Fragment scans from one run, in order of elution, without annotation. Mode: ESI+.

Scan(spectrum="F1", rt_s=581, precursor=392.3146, peaks={100.9734: 14, 122.9508: 13, 141.0235: 13, 184.9901: 12, 212.0419: 14, 247.0850: 13, 256.0844: 16, 259.0621: 24, 277.0879: 15, 319.2162: 17, 326.1444: 15, 330.9964: 13, 335.1672: 15, 360.1278: 13, 365.8646: 14, 371.7620: 17, 374.4413: 18, 392.3115: 100})

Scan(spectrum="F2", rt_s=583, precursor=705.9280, peaks={184.0721: 80, 265.2802: 17, 323.1787: 16, 352.1804: 16, 365.1310: 47, 388.2861: 31, 392.3143: 26, 406.8899: 55, 408.8886: 29, 563.5356: 21, 564.5396: 24, 602.0173: 15, 644.0085: 17, 654.3611: 16, 662.8495: 17, 703.5783: 19, 703.8720: 16, 705.9210: 100})

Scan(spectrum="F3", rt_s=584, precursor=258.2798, peaks={98.9815: 11, 136.9322: 10, 143.0871: 10, 153.1274: 10, 164.1499: 10, 187.0012: 11, 205.0781: 13, 206.1511: 13, 210.0036: 9, 210.0671: 11, 218.0861: 10, 219.1218: 11, 230.2451: 13, 233.0895: 11, 235.1663: 10, 256.2706: 19, 256.2972: 37, 258.2776: 100})

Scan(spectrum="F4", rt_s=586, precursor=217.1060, peaks={122.0038: 5, 128.9858: 6, 140.0374: 11, 153.0486: 7, 160.9883: 5, 167.0388: 5, 174.9971: 6, 178.9738: 4, 193.9723: 7, 204.9841: 8, 215.0899: 8, 217.1047: 100})

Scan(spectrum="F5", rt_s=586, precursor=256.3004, peaks={117.0863: 7, 135.9625: 6, 138.0473: 4, 154.9429: 6, 170.9323: 9, 175.0339: 5, 186.9251: 6, 196.1041: 7, 199.1424: 6, 209.0416: 6, 214.2239: 7, 219.2044: 4, 231.0855: 6, 256.2983: 100})

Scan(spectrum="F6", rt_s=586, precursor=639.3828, peaks={155.0965: 17, 165.0923: 24, 241.9472: 17, 247.2008: 14, 300.9940: 13, 311.9580: 15, 322.9740: 36, 337.1146: 14, 337.2749: 14, 341.2070: 100, 342.2062: 55, 432.2519: 14, 496.5671: 14, 546.2135: 14, 576.8602: 17, 595.3758: 15, 597.2419: 14, 639.3794: 99})

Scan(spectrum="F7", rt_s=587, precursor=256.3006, peaks={124.9983: 7, 141.0164: 8, 141.1582: 6, 143.0871: 8, 166.9822: 8, 179.0403: 9, 190.0178: 4, 199.1198: 9, 214.9264: 4, 218.9775: 6, 223.0545: 6, 227.0492: 5, 234.9924: 13, 254.2436: 7, 254.7166: 7, 256.2983: 100})

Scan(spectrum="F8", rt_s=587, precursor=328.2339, peaks={117.0690: 14, 118.9195: 20, 120.0922: 12, 133.0978: 14, 155.0840: 15, 159.1226: 12, 163.1519: 12, 171.0078: 13, 184.0681: 13, 228.8972: 13, 231.9151: 15, 239.1475: 14, 241.2727: 12, 249.0503: 15, 286.3066: 24, 291.2068: 12, 326.2165: 22, 328.2323: 100})

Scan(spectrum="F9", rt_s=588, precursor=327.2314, peaks={105.0677: 10, 117.0647: 11, 143.0871: 10, 167.0361: 10, 175.0575: 9, 191.1057: 9, 198.9149: 10, 204.0903: 11, 271.1666: 13, 285.1761: 14, 286.3104: 10, 287.2029: 11, 305.0785: 12, 309.1661: 10, 309.2151: 12, 322.0134: 9, 325.2133: 17, 327.2282: 100})

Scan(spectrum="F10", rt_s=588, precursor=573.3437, peaks={124.0810: 9, 155.0989: 13, 172.1182: 9, 174.9575: 11, 256.3008: 11, 287.1726: 13, 295.9945: 9, 319.2231: 9, 353.1895: 13, 353.6946: 11, 355.2233: 9, 366.1843: 12, 407.2208: 10, 508.1778: 13, 563.5961: 11, 571.3059: 11, 571.3570: 11, 573.3420: 100})

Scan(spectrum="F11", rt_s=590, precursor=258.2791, peaks={107.9721: 8, 125.0963: 7, 138.0731: 6, 146.0952: 6, 162.9106: 6, 166.9359: 8, 167.1391: 7, 175.0682: 7, 196.1068: 8, 199.9042: 9, 211.0635: 7, 212.9209: 6, 217.1525: 8, 240.2075: 7, 240.2753: 9, 256.2586: 6, 256.3017: 21, 258.2787: 100})

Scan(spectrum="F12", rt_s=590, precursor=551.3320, peaks={165.0871: 56, 204.0079: 67, 229.0630: 57, 253.1564: 77, 321.2105: 60, 323.8124: 71, 364.9136: 71, 365.8875: 59, 467.8792: 74, 469.8911: 69, 473.5745: 76, 509.2958: 68, 509.3362: 61, 533.1665: 57, 533.3641: 55, 542.0400: 100, 548.7747: 61, 549.1990: 55})

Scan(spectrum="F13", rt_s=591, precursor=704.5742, peaks={124.9972: 13, 149.0131: 13, 184.0730: 100, 185.0713: 15, 238.2344: 12, 265.1637: 17, 297.2732: 12, 400.1901: 15, 515.8336: 14, 563.5257: 16, 612.9613: 17, 621.3811: 12, 643.9161: 13, 644.0125: 24, 645.3663: 19, 667.4026: 13, 702.7429: 13, 704.5693: 31})

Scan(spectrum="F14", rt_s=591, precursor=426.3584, peaks={97.0996: 7, 121.1063: 6, 135.1145: 6, 144.1035: 6, 163.0707: 6, 204.9756: 6, 212.9964: 7, 216.9180: 6, 269.2170: 6, 304.8528: 6, 319.2127: 6, 337.2082: 6, 338.2082: 6, 344.1928: 6, 360.1920: 6, 385.1809: 5, 401.1662: 6, 426.3566: 100})

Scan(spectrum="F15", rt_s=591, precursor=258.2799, peaks={100.9914: 16, 107.9659: 16, 121.0888: 16, 127.1503: 12, 195.9425: 17, 203.1476: 19, 217.1174: 14, 217.1526: 15, 219.1308: 14, 227.0433: 10, 235.9850: 10, 240.0749: 12, 243.1094: 13, 245.1213: 12, 251.0929: 10, 256.2628: 10, 256.3001: 22, 258.2784: 100})

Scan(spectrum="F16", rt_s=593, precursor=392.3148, peaks={111.0775: 9, 184.9657: 10, 206.9377: 10, 242.0648: 11, 255.0789: 11, 264.1955: 12, 265.9517: 12, 278.9661: 10, 286.2527: 11, 297.9907: 15, 301.1425: 10, 314.2222: 11, 320.9894: 10, 351.9639: 12, 370.7522: 13, 380.2673: 12, 390.2896: 10, 392.3136: 100})

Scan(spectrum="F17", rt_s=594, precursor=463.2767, peaks={173.0753: 11, 243.1219: 10, 265.0697: 11, 276.8892: 9, 282.2131: 11, 305.1239: 9, 367.9919: 10, 368.1409: 9, 380.0191: 8, 397.0115: 10, 407.2119: 8, 431.1975: 11, 438.2516: 11, 445.2537: 11, 460.2737: 19, 460.7668: 11, 461.2605: 9, 463.2717: 100})

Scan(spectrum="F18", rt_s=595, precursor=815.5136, peaks={134.9988: 10, 184.0727: 48, 265.2836: 13, 353.2758: 10, 410.9392: 12, 474.9789: 10, 492.8357: 9, 526.2958: 10, 551.0242: 9, 551.3092: 11, 615.1807: 9, 616.1511: 9, 658.6245: 10, 698.0975: 9, 768.9290: 10, 789.2543: 10, 813.6926: 13, 815.5132: 100})

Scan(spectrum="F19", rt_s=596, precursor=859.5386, peaks={284.9009: 10, 312.9325: 9, 325.2107: 8, 347.1678: 9, 393.1389: 7, 441.2983: 8, 466.8382: 7, 493.0699: 7, 520.8586: 8, 540.0126: 6, 572.7093: 6, 620.8456: 7, 622.0317: 7, 723.3783: 7, 747.6604: 6, 855.5425: 6, 858.0358: 8, 859.5411: 100})

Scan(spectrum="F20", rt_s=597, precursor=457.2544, peaks={95.0882: 11, 132.0895: 11, 136.0669: 9, 150.0883: 15, 164.1127: 12, 178.1201: 19, 209.1553: 11, 221.1746: 9, 236.1636: 18, 285.1402: 21, 301.1424: 11, 310.9253: 11, 321.0214: 9, 324.9414: 11, 371.0331: 10, 389.8938: 10, 411.2820: 11, 457.2538: 100})

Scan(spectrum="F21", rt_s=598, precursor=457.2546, peaks={108.0403: 10, 122.0533: 8, 134.0201: 6, 151.0937: 6, 178.1200: 12, 215.1131: 6, 221.1731: 37, 236.1654: 16, 250.0909: 10, 251.1054: 6, 285.1385: 26, 286.1380: 9, 287.1385: 7, 322.9677: 6, 353.1932: 7, 366.9311: 7, 455.2320: 8, 457.2516: 100})

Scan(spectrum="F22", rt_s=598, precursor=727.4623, peaks={116.0548: 5, 184.0703: 9, 260.1064: 4, 287.1355: 5, 301.1424: 4, 373.1906: 4, 392.2276: 4, 425.3037: 5, 455.9329: 4, 486.7967: 4, 587.5418: 4, 589.5520: 5, 641.3599: 4, 666.4863: 6, 683.3265: 4, 723.5597: 4, 725.1880: 4, 727.4567: 100})

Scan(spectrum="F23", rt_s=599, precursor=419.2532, peaks={100.9894: 11, 167.9918: 10, 190.9380: 10, 243.1186: 10, 246.1005: 11, 252.0366: 12, 259.1155: 10, 285.1459: 9, 303.1558: 17, 334.8199: 12, 353.2568: 10, 357.1765: 10, 358.9578: 13, 372.2915: 12, 399.0799: 12, 417.2444: 23, 417.7284: 14, 419.2498: 100})

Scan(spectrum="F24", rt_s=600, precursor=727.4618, peaks={240.9143: 2, 243.1187: 2, 287.1467: 2, 347.1713: 2, 380.2867: 2, 419.1997: 2, 420.1032: 2, 507.2766: 2, 552.1832: 2, 589.6061: 2, 637.1917: 2, 641.3492: 2, 643.3606: 2, 683.9199: 2, 689.0247: 2, 725.2043: 2, 725.6652: 2, 727.4596: 100})

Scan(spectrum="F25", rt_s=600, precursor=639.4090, peaks={165.0206: 4, 171.0598: 4, 185.0712: 4, 200.1040: 4, 271.2191: 4, 283.8033: 5, 287.1469: 4, 327.2290: 8, 328.3008: 4, 329.2195: 4, 337.1035: 4, 339.2005: 4, 341.2064: 4, 465.2268: 4, 488.2997: 4, 553.2974: 8, 559.9453: 5, 639.4066: 100})

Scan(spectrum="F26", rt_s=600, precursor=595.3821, peaks={126.0597: 5, 155.0688: 16, 171.0637: 7, 199.0946: 5, 243.1124: 10, 273.1826: 6, 327.2326: 17, 331.1746: 6, 345.2531: 6, 413.1326: 6, 469.2361: 7, 485.3752: 5, 485.8488: 5, 504.0991: 6, 509.2724: 11, 511.2198: 6, 571.1764: 6, 595.3777: 100})

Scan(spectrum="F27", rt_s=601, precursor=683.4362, peaks={209.0501: 2, 214.1131: 1, 271.1502: 1, 287.1389: 1, 327.2285: 4, 328.2278: 1, 420.2296: 2, 427.2308: 1, 432.2021: 1, 463.2628: 1, 497.2147: 1, 557.2924: 1, 572.8232: 1, 597.3261: 3, 598.3256: 1, 652.8654: 1, 681.3875: 1, 683.4321: 100})

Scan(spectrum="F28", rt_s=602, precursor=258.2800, peaks={93.0710: 18, 107.9638: 10, 136.9318: 25, 140.9171: 14, 146.9938: 10, 149.0325: 16, 158.0724: 11, 166.0448: 10, 179.0935: 15, 202.9802: 11, 211.0634: 14, 211.9636: 13, 220.9699: 14, 223.0516: 10, 249.1382: 16, 256.2645: 12, 256.2914: 9, 258.2776: 100})

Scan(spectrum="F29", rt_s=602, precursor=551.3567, peaks={107.9721: 5, 127.0380: 6, 155.0692: 3, 183.0986: 4, 199.0934: 6, 211.9868: 4, 215.0864: 3, 243.1167: 4, 287.1447: 3, 306.8853: 4, 332.1777: 3, 393.2847: 4, 441.8040: 4, 465.2449: 3, 471.2471: 3, 471.9689: 4, 533.9524: 3, 551.3556: 100})

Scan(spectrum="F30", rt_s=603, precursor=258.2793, peaks={105.0698: 10, 133.0542: 10, 136.9295: 11, 136.9528: 10, 137.0972: 17, 154.9379: 12, 155.0469: 16, 156.0944: 11, 176.9583: 12, 217.1143: 11, 226.0786: 16, 227.0402: 9, 228.9755: 10, 256.3009: 11, 258.2764: 100})

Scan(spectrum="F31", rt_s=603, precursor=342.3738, peaks={114.9596: 12, 153.1249: 7, 158.9218: 8, 161.9553: 8, 172.1130: 8, 174.1766: 9, 175.1234: 10, 186.2264: 9, 202.2125: 8, 229.1954: 8, 230.2484: 14, 236.1225: 9, 273.1266: 10, 282.1628: 10, 282.9691: 9, 299.1920: 8, 340.1909: 15, 342.3707: 100})

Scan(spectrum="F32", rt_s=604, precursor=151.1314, peaks={81.9814: 2, 91.0573: 2, 107.0774: 2, 108.0796: 2, 110.0102: 2, 119.0736: 2, 120.0798: 10, 121.0856: 2, 132.0066: 1, 132.0816: 2, 133.0931: 2, 134.0966: 48, 134.8739: 2, 135.1042: 100, 136.1067: 14, 137.9818: 2, 148.1159: 2, 151.1307: 23})

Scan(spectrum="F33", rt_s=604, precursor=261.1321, peaks={134.0730: 7, 136.9294: 19, 144.0409: 8, 152.0309: 5, 154.9427: 8, 173.1327: 6, 195.0379: 6, 217.1465: 7, 220.9402: 7, 221.1177: 6, 226.0067: 6, 233.1167: 6, 239.1166: 8, 241.1026: 7, 259.1763: 5, 259.2115: 5, 259.2819: 8, 261.1305: 100})

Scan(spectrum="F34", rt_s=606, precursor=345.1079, peaks={105.0364: 3, 120.0791: 3, 156.1381: 22, 156.1693: 5, 157.1392: 3, 162.9487: 3, 165.0538: 4, 225.1579: 5, 299.1909: 4, 310.2343: 4, 321.9385: 3, 326.1803: 3, 327.2343: 4, 331.2679: 3, 342.3637: 4, 343.2231: 7, 343.3845: 3, 345.1067: 100})

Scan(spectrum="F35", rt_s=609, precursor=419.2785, peaks={113.0578: 3, 150.9996: 3, 155.0568: 4, 171.0624: 3, 213.9821: 4, 245.1492: 3, 258.1841: 3, 293.1323: 3, 293.1833: 3, 328.3836: 3, 333.1608: 5, 333.8810: 3, 347.1861: 3, 349.9356: 3, 355.1821: 3, 372.2723: 4, 373.0292: 3, 419.2764: 100})

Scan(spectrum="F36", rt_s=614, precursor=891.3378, peaks={226.9592: 10, 270.3140: 55, 271.3179: 12, 288.9288: 10, 296.8648: 10, 306.8225: 8, 329.2570: 8, 362.2760: 10, 455.9966: 8, 477.9890: 8, 495.9994: 8, 501.7201: 8, 525.8207: 7, 540.0038: 9, 621.8820: 7, 622.0237: 100, 623.0250: 27, 808.2874: 9})

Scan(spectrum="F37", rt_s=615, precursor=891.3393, peaks={135.0057: 5, 173.0726: 5, 210.1825: 5, 265.9711: 5, 267.1083: 4, 270.3143: 48, 271.3066: 6, 312.9957: 5, 345.1200: 4, 392.3144: 4, 477.9848: 4, 488.1633: 4, 541.9843: 5, 622.0275: 100, 622.3930: 5, 623.0338: 22, 636.7697: 5, 644.0119: 4})

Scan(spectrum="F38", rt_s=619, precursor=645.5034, peaks={135.1168: 5, 163.1431: 5, 247.2478: 5, 263.2293: 5, 323.2585: 8, 327.2302: 7, 339.2005: 4, 342.2166: 10, 343.2187: 13, 345.2376: 100, 346.2400: 33, 525.3878: 4, 553.4207: 4, 564.4805: 4, 625.5019: 6, 626.5046: 4, 627.4971: 5, 643.4630: 6})

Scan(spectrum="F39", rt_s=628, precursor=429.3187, peaks={132.9831: 10, 195.0075: 13, 226.9474: 12, 231.0915: 11, 252.1125: 12, 254.1390: 12, 286.1552: 11, 313.8837: 11, 327.2186: 12, 375.7634: 11, 386.1853: 11, 390.2792: 11, 401.2419: 14, 405.2383: 12, 407.2133: 19, 426.3182: 14, 427.3143: 10, 429.3184: 100})

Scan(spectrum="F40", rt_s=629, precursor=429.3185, peaks={125.0940: 15, 166.0654: 13, 166.9797: 12, 188.9139: 12, 215.9138: 14, 257.1428: 15, 305.2386: 12, 305.8856: 18, 312.2938: 30, 350.1334: 14, 354.2040: 12, 374.2411: 13, 391.0777: 11, 411.8999: 15, 413.3593: 13, 426.3182: 15, 427.2721: 13, 429.3168: 100})

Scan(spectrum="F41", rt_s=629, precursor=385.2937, peaks={145.0987: 11, 156.9186: 11, 201.9127: 11, 206.8948: 11, 238.1115: 11, 268.1666: 11, 269.1680: 10, 269.2268: 12, 272.8834: 13, 325.2250: 18, 327.2301: 24, 328.2360: 10, 342.2092: 10, 348.2843: 30, 356.1656: 13, 362.0035: 10, 362.2459: 12, 385.2906: 100})

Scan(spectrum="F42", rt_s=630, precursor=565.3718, peaks={199.1003: 17, 230.9978: 12, 249.1541: 14, 256.8589: 13, 282.8955: 12, 283.9275: 12, 284.2998: 13, 292.2335: 12, 326.2415: 13, 339.2189: 10, 388.1864: 10, 438.7849: 15, 478.2548: 13, 509.0488: 11, 535.2365: 14, 537.9426: 12, 562.3734: 12, 565.3736: 100})

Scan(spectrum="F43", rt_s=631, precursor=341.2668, peaks={127.9640: 11, 137.1299: 13, 159.0800: 9, 184.9468: 17, 194.1664: 14, 205.1552: 10, 209.1251: 11, 272.0917: 8, 277.1012: 13, 285.0487: 16, 292.8803: 11, 300.2178: 12, 301.1081: 10, 303.1837: 12, 307.2691: 9, 313.2036: 9, 339.2777: 9, 341.2660: 100})

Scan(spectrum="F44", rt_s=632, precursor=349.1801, peaks={116.9356: 7, 121.1041: 7, 184.0745: 11, 201.0596: 7, 220.9286: 6, 229.1985: 7, 236.7377: 7, 236.9276: 8, 264.8883: 9, 285.1427: 6, 288.3138: 9, 296.9267: 7, 301.2151: 8, 304.0575: 9, 310.9114: 8, 311.1922: 6, 347.2680: 7, 349.1762: 100})

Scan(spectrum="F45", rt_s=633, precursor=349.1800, peaks={165.0922: 9, 189.9329: 8, 226.1835: 8, 262.2535: 22, 263.2518: 6, 264.2603: 8, 271.1339: 12, 281.9089: 9, 290.1720: 9, 295.2555: 11, 300.1901: 7, 305.9100: 9, 308.9178: 6, 312.8796: 8, 327.1875: 8, 329.1271: 11, 347.2494: 6, 349.1781: 100})

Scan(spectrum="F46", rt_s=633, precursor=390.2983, peaks={194.0000: 11, 225.0386: 11, 232.0880: 11, 249.1603: 13, 269.1770: 10, 292.9279: 10, 300.1797: 13, 340.0001: 11, 347.1269: 11, 347.2196: 9, 360.0110: 11, 366.1768: 10, 370.2593: 11, 371.2576: 19, 371.7543: 11, 372.2780: 10, 379.7940: 10, 390.2939: 100})

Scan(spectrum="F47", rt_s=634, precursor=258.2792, peaks={57.9240: 11, 115.0686: 7, 121.1019: 13, 137.9561: 15, 138.9444: 6, 158.9294: 11, 165.0922: 10, 172.9862: 13, 175.1472: 24, 199.9605: 12, 215.2052: 23, 216.2020: 11, 226.1715: 10, 233.2162: 11, 234.0781: 12, 234.2121: 9, 256.2630: 13, 258.2773: 100})

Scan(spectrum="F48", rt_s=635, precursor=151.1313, peaks={94.0648: 2, 104.0474: 1, 106.0629: 2, 108.0824: 2, 115.0552: 1, 120.0808: 11, 121.0849: 2, 122.0947: 1, 132.0046: 1, 132.0792: 1, 134.0963: 29, 134.1536: 1, 135.1046: 100, 136.1080: 18, 151.1302: 22})

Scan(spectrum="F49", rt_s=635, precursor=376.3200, peaks={156.8912: 7, 167.9919: 6, 195.0910: 7, 238.0840: 6, 271.1521: 10, 290.9286: 8, 294.1828: 9, 309.1943: 7, 311.1817: 8, 317.2104: 8, 321.6923: 8, 322.2994: 7, 329.8678: 7, 355.2161: 6, 358.1102: 7, 358.9807: 6, 374.2605: 8, 376.3181: 100})

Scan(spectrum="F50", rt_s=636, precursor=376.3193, peaks={90.9768: 10, 138.1363: 10, 162.0077: 12, 179.9897: 9, 211.0926: 11, 220.1278: 9, 289.1595: 11, 295.2045: 9, 331.2647: 10, 331.3009: 11, 334.6601: 9, 337.1740: 10, 340.1582: 11, 346.9863: 9, 357.7602: 10, 374.1952: 13, 374.2799: 11, 376.3149: 100})

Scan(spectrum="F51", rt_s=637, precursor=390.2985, peaks={95.0651: 6, 141.9208: 7, 153.9586: 6, 180.9603: 5, 190.0867: 6, 252.9445: 6, 289.9026: 5, 297.9876: 6, 309.9894: 7, 321.0075: 6, 339.2266: 6, 343.8313: 5, 349.0097: 5, 357.2785: 6, 369.7811: 8, 373.9685: 6, 379.7556: 6, 390.2970: 100})

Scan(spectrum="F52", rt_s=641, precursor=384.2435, peaks={128.9723: 12, 244.1346: 12, 256.1290: 12, 294.2059: 17, 308.2248: 25, 322.2702: 44, 323.2752: 37, 324.2256: 16, 326.2338: 46, 327.2385: 31, 338.2333: 24, 339.2390: 13, 344.2403: 29, 356.2499: 21, 362.2632: 43, 363.2735: 13, 382.2664: 12, 384.2397: 100})

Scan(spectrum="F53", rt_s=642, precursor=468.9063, peaks={238.2514: 4, 282.2783: 10, 283.2761: 5, 300.2891: 5, 308.2224: 9, 319.2610: 20, 319.7644: 14, 324.2234: 5, 326.2349: 8, 327.2405: 5, 328.2662: 6, 328.7706: 5, 338.2327: 25, 339.2400: 6, 340.2426: 6, 344.2430: 6, 356.2471: 18, 468.9029: 100})

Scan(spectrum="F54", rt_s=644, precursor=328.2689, peaks={133.0841: 47, 145.9678: 46, 182.0540: 50, 195.1771: 59, 200.9805: 44, 227.1483: 39, 261.1443: 43, 269.0374: 38, 286.3109: 100, 287.3112: 67, 288.3104: 51, 288.9325: 40, 310.2765: 44, 320.2695: 60, 324.1921: 50, 326.2355: 73, 326.2854: 63, 326.3758: 90})

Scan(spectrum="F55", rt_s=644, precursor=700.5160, peaks={116.0495: 9, 125.0016: 9, 184.0739: 100, 185.0767: 13, 186.0836: 8, 309.2257: 8, 332.9400: 12, 338.2368: 34, 339.2629: 9, 356.2467: 14, 359.2068: 10, 399.1959: 9, 401.1956: 13, 401.2342: 17, 563.5429: 10, 576.3010: 9, 624.2319: 11, 700.5099: 22})

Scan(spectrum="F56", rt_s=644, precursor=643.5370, peaks={105.0739: 43, 136.0321: 41, 156.1392: 34, 232.1274: 44, 282.2742: 39, 300.2809: 37, 324.2029: 38, 327.2271: 35, 340.1653: 34, 343.2290: 100, 345.1028: 64, 345.2224: 36, 370.2554: 35, 480.7431: 47, 481.3877: 47, 623.5147: 56, 623.5483: 96, 627.4254: 39})

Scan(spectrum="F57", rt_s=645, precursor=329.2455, peaks={187.1074: 11, 188.9139: 12, 214.8827: 15, 227.2172: 11, 241.1491: 9, 243.0287: 17, 261.1185: 11, 270.0797: 9, 271.1962: 12, 281.0808: 12, 283.2002: 9, 286.3091: 30, 287.3155: 22, 303.9221: 10, 324.8769: 12, 326.3745: 13, 327.2316: 100, 329.2462: 21})

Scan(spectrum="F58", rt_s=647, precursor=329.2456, peaks={118.9239: 9, 137.1299: 9, 152.9527: 10, 164.0124: 11, 175.0235: 10, 204.0990: 15, 208.9093: 9, 231.0614: 15, 240.2631: 9, 256.2565: 10, 267.9353: 10, 278.1955: 12, 286.3145: 46, 300.2833: 12, 311.2590: 10, 312.9079: 10, 327.2271: 50, 329.2441: 100})

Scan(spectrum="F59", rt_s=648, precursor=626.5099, peaks={182.9683: 13, 271.9572: 15, 296.2345: 14, 315.6811: 15, 322.2703: 80, 323.2719: 33, 324.2733: 14, 325.2158: 23, 327.2273: 100, 328.2283: 14, 329.2449: 80, 393.9620: 13, 477.9820: 18, 483.4131: 14, 552.1601: 14, 623.0307: 98, 624.0279: 43, 624.1924: 13})

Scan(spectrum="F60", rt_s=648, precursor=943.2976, peaks={107.9639: 4, 188.9851: 5, 226.9506: 4, 288.9394: 4, 322.2704: 100, 323.2755: 16, 323.3221: 6, 324.2769: 6, 327.2312: 5, 353.9008: 4, 508.8380: 5, 583.2160: 5, 644.0101: 16, 645.0001: 9, 740.2617: 4, 740.9116: 5, 774.5629: 5, 832.1923: 4})

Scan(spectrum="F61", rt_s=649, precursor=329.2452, peaks={163.1546: 5, 170.0074: 5, 178.9951: 7, 180.9521: 7, 204.8845: 7, 227.1874: 7, 231.9001: 8, 265.1897: 7, 268.2677: 5, 286.3102: 17, 287.3348: 7, 288.2396: 8, 289.2169: 5, 301.0909: 6, 310.2170: 6, 327.1733: 6, 327.2275: 41, 329.2451: 100})

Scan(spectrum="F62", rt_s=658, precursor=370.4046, peaks={120.0836: 13, 135.0405: 13, 184.2087: 13, 202.2212: 15, 225.1701: 13, 226.8786: 13, 229.9284: 13, 230.2423: 22, 247.9306: 22, 270.2304: 13, 290.0061: 13, 309.2224: 13, 328.2274: 18, 329.2446: 20, 332.6934: 13, 338.9995: 15, 367.0116: 16, 370.4033: 100})

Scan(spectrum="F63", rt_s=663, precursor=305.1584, peaks={144.9334: 7, 147.1195: 9, 149.0181: 11, 153.1275: 10, 156.8813: 11, 163.1089: 8, 184.8819: 8, 185.0199: 12, 202.1702: 10, 215.1484: 8, 220.9346: 9, 234.1300: 9, 270.2304: 9, 271.2422: 9, 285.2639: 10, 287.2370: 14, 303.1803: 8, 305.1546: 100})

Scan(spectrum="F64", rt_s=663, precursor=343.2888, peaks={100.0776: 58, 114.1291: 51, 156.1362: 100, 163.0733: 67, 174.9919: 60, 185.0605: 74, 249.2201: 71, 250.9038: 63, 264.0437: 64, 276.8793: 44, 301.2083: 62, 306.2061: 73, 319.1488: 50, 330.0884: 56, 341.1756: 51, 341.2109: 51, 341.2242: 82, 341.2366: 68})

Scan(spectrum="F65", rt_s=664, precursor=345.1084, peaks={100.0836: 5, 123.1209: 4, 140.9220: 6, 146.9940: 4, 156.1378: 24, 157.1411: 8, 184.0697: 5, 217.1527: 4, 228.8012: 5, 249.8962: 4, 250.9197: 4, 257.8488: 4, 264.2734: 4, 278.8334: 4, 301.1221: 4, 325.2253: 6, 343.2223: 6, 345.1053: 100})

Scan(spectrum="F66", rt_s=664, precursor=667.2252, peaks={100.0762: 2, 156.1377: 17, 157.1430: 2, 291.1257: 2, 307.2030: 2, 345.1064: 100, 346.1104: 23, 347.1064: 9, 348.1035: 4, 361.1939: 2, 363.1125: 2, 366.1391: 3, 412.9147: 2, 578.4918: 2, 601.7596: 2, 605.9018: 2, 647.1731: 2, 647.5023: 2})

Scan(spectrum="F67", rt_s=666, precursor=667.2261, peaks={100.0716: 2, 156.1379: 17, 185.0795: 2, 318.8005: 2, 327.2238: 2, 343.1267: 2, 343.2558: 2, 345.1063: 100, 345.2421: 2, 346.1099: 23, 347.1040: 13, 347.6687: 2, 348.0992: 6, 365.1420: 2, 434.8669: 2, 491.8247: 2, 521.8221: 2, 622.0380: 2})

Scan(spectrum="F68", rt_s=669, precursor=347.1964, peaks={136.0623: 9, 157.1454: 15, 173.0752: 15, 195.1354: 12, 224.1438: 10, 257.2417: 13, 261.1217: 9, 263.8204: 10, 271.2093: 9, 285.0453: 10, 289.1795: 10, 292.2335: 11, 301.2910: 11, 309.2168: 13, 310.1048: 11, 345.1096: 42, 345.2495: 22, 347.1955: 100})

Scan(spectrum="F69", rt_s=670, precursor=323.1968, peaks={135.1168: 6, 137.1346: 8, 156.1394: 10, 162.0101: 7, 168.0976: 8, 181.1288: 7, 209.1480: 8, 257.2226: 7, 261.1218: 7, 275.1566: 9, 278.1025: 7, 283.1466: 6, 290.1076: 8, 319.1858: 9, 320.1805: 7, 320.2909: 7, 321.2350: 8, 323.1952: 100})

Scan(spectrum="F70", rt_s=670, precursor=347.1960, peaks={112.9879: 32, 164.1398: 29, 167.0723: 31, 223.1616: 27, 286.3118: 37, 301.0493: 29, 301.1978: 32, 302.2052: 34, 304.1130: 26, 307.2564: 37, 309.1732: 30, 309.2215: 37, 317.1809: 53, 327.7025: 26, 332.1488: 34, 344.3183: 33, 345.1088: 39, 347.1983: 100})

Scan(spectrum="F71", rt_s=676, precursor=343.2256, peaks={101.9498: 12, 171.0261: 9, 184.0695: 12, 208.0415: 7, 250.2486: 7, 257.8967: 9, 258.8275: 10, 261.2087: 6, 273.1762: 11, 283.0966: 8, 304.2597: 17, 305.2561: 9, 306.0111: 10, 313.2953: 8, 339.7692: 5, 341.2014: 9, 341.2429: 12, 343.2218: 100})

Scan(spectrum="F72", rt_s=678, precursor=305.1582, peaks={107.0862: 11, 132.0851: 8, 147.1147: 17, 157.0958: 9, 161.1350: 7, 172.1165: 10, 177.1627: 8, 203.1563: 10, 207.1441: 9, 217.1967: 7, 221.9624: 9, 263.9015: 10, 266.1111: 8, 283.1670: 10, 289.2566: 7, 290.2528: 9, 303.2255: 7, 305.1574: 100})

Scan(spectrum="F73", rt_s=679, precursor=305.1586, peaks={107.0807: 11, 108.0860: 10, 131.0851: 13, 137.1334: 13, 165.1265: 10, 187.1511: 15, 199.1594: 11, 220.9287: 12, 245.1869: 10, 246.9757: 14, 263.1968: 10, 264.2151: 10, 271.2423: 11, 276.2373: 12, 281.0977: 11, 285.2169: 12, 286.2227: 17, 305.1576: 100})

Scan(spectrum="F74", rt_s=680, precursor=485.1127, peaks={119.0890: 13, 173.0782: 20, 226.9775: 11, 268.1635: 15, 272.6995: 16, 298.3071: 13, 336.2749: 13, 336.3078: 10, 339.8389: 13, 347.9137: 13, 352.2592: 11, 379.8952: 12, 410.8386: 11, 421.7287: 16, 441.1271: 12, 447.7729: 13, 481.5555: 15, 485.1111: 100})

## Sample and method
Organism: Actinomyces sp. XH001
Acquired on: maXis
Material: biofilm extract
Project: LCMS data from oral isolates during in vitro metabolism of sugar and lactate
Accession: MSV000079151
